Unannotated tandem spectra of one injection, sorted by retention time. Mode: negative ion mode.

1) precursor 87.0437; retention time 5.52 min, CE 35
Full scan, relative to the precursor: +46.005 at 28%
66.058 = 0.04
87.044 = 1.00

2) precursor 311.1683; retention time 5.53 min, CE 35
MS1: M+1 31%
61.987 = 0.03
76.915 = 0.01
78.958 = 0.02
107.080 = 0.01
139.063 = 0.01
162.942 = 0.01
183.011 = 0.18
184.019 = 0.03
203.254 = 0.01
215.906 = 0.01
276.692 = 0.01
311.169 = 1.00

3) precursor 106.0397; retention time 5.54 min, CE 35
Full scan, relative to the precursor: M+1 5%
59.995 = 0.04
64.018 = 0.10
65.013 = 0.14
106.040 = 1.00

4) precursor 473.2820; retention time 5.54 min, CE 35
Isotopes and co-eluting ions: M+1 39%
59.056 = 0.01
61.987 = 0.01
115.014 = 0.01
117.977 = 0.01
192.961 = 0.01
205.159 = 0.06
270.868 = 0.01
357.120 = 0.01
442.157 = 0.01
457.252 = 0.04
473.283 = 1.00

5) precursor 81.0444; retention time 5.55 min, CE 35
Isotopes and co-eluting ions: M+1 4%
64.018 = 0.04
65.013 = 0.18
72.947 = 0.01
76.095 = 0.01
81.044 = 1.00

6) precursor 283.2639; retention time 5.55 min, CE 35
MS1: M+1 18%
283.264 = 1.00

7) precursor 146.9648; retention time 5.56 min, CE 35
61.987 = 1.00

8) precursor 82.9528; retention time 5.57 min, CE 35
66.958 = 0.06
82.953 = 1.00

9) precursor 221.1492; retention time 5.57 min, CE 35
54.084 = 0.31
61.987 = 1.00
73.039 = 0.63
125.125 = 0.32
151.075 = 0.44
164.083 = 0.61
207.139 = 0.73
218.276 = 0.83

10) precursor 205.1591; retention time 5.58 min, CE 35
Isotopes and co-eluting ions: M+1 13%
56.995 = 0.02
61.987 = 0.01
166.053 = 0.02
189.128 = 0.01
205.159 = 1.00

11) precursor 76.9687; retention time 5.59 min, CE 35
59.966 = 0.03
59.984 = 0.01
76.969 = 1.00

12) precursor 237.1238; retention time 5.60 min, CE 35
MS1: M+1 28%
61.941 = 0.01
89.115 = 0.01
193.134 = 0.07
197.224 = 0.01
237.124 = 1.00

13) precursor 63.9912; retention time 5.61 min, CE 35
63.991 = 1.00

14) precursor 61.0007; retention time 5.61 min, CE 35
60.992 = 1.00

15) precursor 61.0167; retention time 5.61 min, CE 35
60.992 = 1.00

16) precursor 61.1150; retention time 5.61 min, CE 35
60.992 = 1.00

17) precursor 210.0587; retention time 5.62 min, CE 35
61.987 = 1.00
141.000 = 0.06
156.011 = 0.04
210.059 = 0.07

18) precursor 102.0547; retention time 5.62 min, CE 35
61.987 = 0.59
73.028 = 0.80
75.884 = 0.05
102.055 = 1.00

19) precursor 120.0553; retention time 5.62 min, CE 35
55.980 = 0.02
61.987 = 0.10
65.013 = 0.04
79.029 = 0.05
82.923 = 0.03
120.055 = 1.00

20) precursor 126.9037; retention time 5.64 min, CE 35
126.904 = 1.00

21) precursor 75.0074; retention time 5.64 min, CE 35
50.087 = 0.04
51.722 = 0.04
53.316 = 0.04
55.341 = 0.04
55.714 = 0.04
59.966 = 0.18
62.843 = 0.04
69.734 = 0.04
72.992 = 0.05
75.007 = 1.00

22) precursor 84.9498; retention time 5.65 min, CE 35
68.955 = 0.05
84.950 = 1.00

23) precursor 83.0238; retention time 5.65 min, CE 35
66.958 = 0.65
83.024 = 1.00

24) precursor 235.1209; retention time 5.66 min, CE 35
126.904 = 0.01
130.107 = 0.01
148.043 = 0.01
149.096 = 0.01
157.061 = 0.01
177.091 = 0.34
190.099 = 0.03
203.070 = 0.02
205.065 = 0.03
207.138 = 0.04
216.102 = 0.02
217.086 = 0.04
217.110 = 0.04
218.094 = 0.15
220.097 = 0.06
220.146 = 0.02
235.121 = 1.00

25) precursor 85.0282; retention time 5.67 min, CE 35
68.955 = 1.00
85.028 = 0.64

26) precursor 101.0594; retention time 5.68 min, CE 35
56.995 = 0.28
60.992 = 0.17
61.987 = 0.12
72.989 = 0.05
78.005 = 0.05
82.943 = 0.06
101.060 = 1.00

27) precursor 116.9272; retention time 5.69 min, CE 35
71.049 = 0.01
73.028 = 0.01
90.009 = 0.01
99.925 = 0.20
116.927 = 1.00

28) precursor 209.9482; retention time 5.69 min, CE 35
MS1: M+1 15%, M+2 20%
61.987 = 1.00
141.000 = 0.06
156.012 = 0.05
209.948 = 0.47

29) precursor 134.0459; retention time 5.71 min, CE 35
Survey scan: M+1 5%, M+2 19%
65.013 = 0.01
92.024 = 0.05
107.035 = 0.19
134.046 = 1.00

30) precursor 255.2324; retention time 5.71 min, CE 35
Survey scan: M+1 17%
255.233 = 1.00

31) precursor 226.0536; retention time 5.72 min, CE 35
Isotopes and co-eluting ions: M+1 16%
57.033 = 0.97
61.987 = 0.52
63.961 = 0.04
64.969 = 0.04
76.918 = 0.04
92.049 = 0.12
93.033 = 0.04
96.008 = 0.05
99.924 = 0.22
115.985 = 0.03
126.904 = 0.14
141.000 = 0.33
156.011 = 1.00
218.029 = 0.21
223.098 = 0.03
226.054 = 0.69

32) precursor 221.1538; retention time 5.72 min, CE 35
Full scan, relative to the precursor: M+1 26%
61.987 = 0.02
63.992 = 0.01
71.049 = 0.01
73.039 = 0.01
76.003 = 0.01
78.097 = 0.01
121.029 = 0.01
146.838 = 0.01
164.083 = 0.02
177.091 = 0.01
207.139 = 0.01
221.154 = 1.00

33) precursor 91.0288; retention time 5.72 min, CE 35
50.002 = 0.27
59.013 = 0.25
59.966 = 0.08
74.989 = 0.48
75.961 = 0.07
91.029 = 1.00

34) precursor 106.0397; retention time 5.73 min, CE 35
52.974 = 0.01
59.995 = 0.05
60.919 = 0.01
64.018 = 0.11
65.013 = 0.12
78.929 = 0.01
85.980 = 0.01
88.048 = 0.01
106.040 = 1.00

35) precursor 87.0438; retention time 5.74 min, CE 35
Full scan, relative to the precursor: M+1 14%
56.989 = 0.03
75.935 = 0.04
76.034 = 0.04
87.044 = 1.00

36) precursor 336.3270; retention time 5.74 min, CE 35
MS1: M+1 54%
58.028 = 0.06
61.987 = 0.04
64.060 = 0.02
64.062 = 0.02
91.105 = 0.02
128.876 = 0.02
234.121 = 0.02
274.881 = 0.03
317.891 = 0.02
336.327 = 1.00

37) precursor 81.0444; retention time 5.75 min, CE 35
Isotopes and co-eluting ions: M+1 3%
64.018 = 0.04
65.013 = 0.19
81.045 = 1.00

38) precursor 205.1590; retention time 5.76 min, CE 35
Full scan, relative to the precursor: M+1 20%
56.995 = 0.02
61.987 = 0.01
166.053 = 0.02
189.128 = 0.01
205.159 = 1.00

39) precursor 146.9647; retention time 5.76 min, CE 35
61.987 = 1.00

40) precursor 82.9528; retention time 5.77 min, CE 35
66.958 = 0.06
82.953 = 1.00

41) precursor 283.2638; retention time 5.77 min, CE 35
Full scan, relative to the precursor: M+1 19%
283.264 = 1.00

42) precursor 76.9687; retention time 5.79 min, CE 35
59.966 = 0.03
59.984 = 0.02
76.969 = 1.00

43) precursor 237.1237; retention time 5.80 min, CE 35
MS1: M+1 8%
52.045 = 0.01
59.035 = 0.01
72.962 = 0.01
73.100 = 0.01
107.891 = 0.01
191.120 = 0.01
193.134 = 0.06
237.124 = 1.00

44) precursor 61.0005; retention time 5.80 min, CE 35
60.992 = 1.00

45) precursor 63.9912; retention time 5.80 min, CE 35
63.991 = 1.00

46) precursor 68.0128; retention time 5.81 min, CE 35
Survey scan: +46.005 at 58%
50.002 = 0.34
51.341 = 0.03
56.986 = 0.03
62.771 = 0.02
64.098 = 0.03
64.099 = 0.04
64.118 = 0.03
65.997 = 0.04
68.013 = 1.00

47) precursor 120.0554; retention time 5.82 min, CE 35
61.987 = 0.10
75.012 = 0.04
79.029 = 0.05
88.969 = 0.04
120.055 = 1.00

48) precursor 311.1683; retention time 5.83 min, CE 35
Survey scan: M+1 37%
61.987 = 0.02
76.079 = 0.01
78.957 = 0.01
88.085 = 0.01
152.995 = 0.02
164.186 = 0.01
166.053 = 0.01
183.011 = 0.17
184.019 = 0.03
311.168 = 1.00

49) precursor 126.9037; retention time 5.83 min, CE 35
126.904 = 1.00

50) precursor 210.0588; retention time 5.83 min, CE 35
61.987 = 1.00
63.961 = 0.02
64.969 = 0.02
141.000 = 0.10
156.011 = 0.09
210.059 = 0.15

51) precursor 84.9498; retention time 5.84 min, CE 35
68.955 = 0.05
84.950 = 1.00

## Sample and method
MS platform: Q Exactive
Dose: 90 nM
Material: marine particulate matter on filter
Treatment: 13C7,15N-labelled homarine
Latitude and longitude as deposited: 48.15 N, 123.01 W
Method: HILIC negative mode DDA
Setting: Puget Sound seawater, 8 m depth, summer
Time: 96 hours
Study: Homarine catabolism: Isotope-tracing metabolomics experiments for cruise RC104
